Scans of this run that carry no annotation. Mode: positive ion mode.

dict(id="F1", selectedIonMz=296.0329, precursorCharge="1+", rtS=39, peak_list=[
    (136.0620, 6),
    (158.9850, 7),
    (168.9691, 7),
    (186.9797, 11),
    (196.9905, 5),
    (200.9955, 5),
    (204.9907, 77),
    (223.0013, 63),
    (243.0059, 10),
    (261.0174, 7),
    (273.0170, 100),
    (274.0198, 6),
    (291.0276, 18),
    (296.0323, 17)
])

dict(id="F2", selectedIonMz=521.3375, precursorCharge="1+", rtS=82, peak_list=[
    (102.0915, 57),
    (184.1697, 4),
    (302.1960, 10),
    (485.3587, 100),
    (486.3604, 12)
])

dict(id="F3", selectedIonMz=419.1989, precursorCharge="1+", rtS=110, peak_list=[
    (121.0285, 10),
    (161.0543, 6),
    (193.0813, 4),
    (205.0810, 67),
    (237.1074, 20),
    (249.1072, 100),
    (250.1108, 7),
    (419.2012, 23)
])

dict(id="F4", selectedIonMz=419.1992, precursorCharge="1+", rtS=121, peak_list=[
    (121.0285, 6),
    (161.0543, 6),
    (205.0810, 100),
    (206.0844, 4),
    (237.1072, 30),
    (249.1072, 98),
    (250.1101, 8),
    (419.1997, 27)
])

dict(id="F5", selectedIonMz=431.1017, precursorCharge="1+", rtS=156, peak_list=[
    (235.0270, 8),
    (253.0385, 100),
    (254.0420, 7),
    (271.0492, 76),
    (272.0528, 5),
    (276.0544, 7),
    (431.1010, 45)
])

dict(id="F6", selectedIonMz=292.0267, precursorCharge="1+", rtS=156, peak_list=[
    (70.9580, 4),
    (142.9791, 5),
    (168.9947, 7),
    (250.9994, 5),
    (257.0810, 4),
    (269.0108, 100),
    (270.0138, 7),
    (287.0214, 38),
    (292.0269, 16)
])

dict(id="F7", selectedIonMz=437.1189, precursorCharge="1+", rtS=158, peak_list=[
    (197.0808, 10),
    (231.0610, 4),
    (241.0447, 100),
    (242.0484, 7),
    (253.0384, 7),
    (259.0558, 69),
    (260.0591, 5),
    (269.0105, 9),
    (271.0489, 5),
    (277.0663, 8),
    (301.0660, 8),
    (393.0991, 5),
    (437.1174, 23)
])

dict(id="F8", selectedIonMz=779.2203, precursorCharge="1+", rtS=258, peak_list=[
    (139.0391, 10),
    (144.0935, 100),
    (145.0966, 7),
    (203.1067, 19),
    (265.1072, 19),
    (270.0424, 9),
    (288.0531, 10),
    (412.1205, 25),
    (427.1448, 15),
    (470.1259, 14),
    (515.1241, 95),
    (516.1281, 21),
    (533.1354, 10),
    (779.2204, 9)
])

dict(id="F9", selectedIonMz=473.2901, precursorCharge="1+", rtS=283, peak_list=[
    (71.0492, 95),
    (81.0699, 52),
    (93.0699, 56),
    (95.0856, 100),
    (97.0649, 51),
    (107.0856, 62),
    (111.0805, 83),
    (189.0912, 74),
    (314.0483, 82),
    (376.0484, 66),
    (409.0851, 58),
    (427.0953, 63),
    (437.2692, 64),
    (455.2863, 90)
])

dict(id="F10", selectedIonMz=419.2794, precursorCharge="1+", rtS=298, peak_list=[
    (81.0699, 48),
    (93.0699, 54),
    (95.0856, 74),
    (107.0856, 44),
    (109.1013, 43),
    (119.0856, 28),
    (121.1012, 46),
    (133.1013, 30),
    (145.1013, 25),
    (159.1168, 26),
    (365.2471, 38),
    (383.2582, 99),
    (401.2690, 100),
    (419.2837, 51)
])

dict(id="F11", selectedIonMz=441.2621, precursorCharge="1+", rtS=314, peak_list=[
    (71.0493, 95),
    (81.0699, 81),
    (93.0699, 57),
    (95.0856, 96),
    (111.0805, 97),
    (121.1013, 59),
    (133.1012, 56),
    (147.1169, 65),
    (159.1169, 56),
    (179.1431, 78),
    (335.2361, 58),
    (363.2318, 86),
    (381.2423, 100),
    (423.2955, 62)
])

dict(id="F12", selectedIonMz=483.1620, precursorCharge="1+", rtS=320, peak_list=[
    (105.0336, 14),
    (165.0547, 5),
    (287.0891, 100),
    (288.0926, 12),
    (289.1052, 6),
    (483.1606, 90)
])

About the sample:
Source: Alternaria
Acquired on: Q Exactive
Study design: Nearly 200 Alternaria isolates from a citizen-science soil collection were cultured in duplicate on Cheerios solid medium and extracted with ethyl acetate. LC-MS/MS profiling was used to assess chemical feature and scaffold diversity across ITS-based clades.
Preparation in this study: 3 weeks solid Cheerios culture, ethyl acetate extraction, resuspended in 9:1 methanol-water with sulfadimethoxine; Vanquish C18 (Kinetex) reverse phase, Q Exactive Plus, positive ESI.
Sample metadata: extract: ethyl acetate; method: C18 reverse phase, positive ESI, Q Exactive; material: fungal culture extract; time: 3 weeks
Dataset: Chemical and Genetic Fungal Diversity
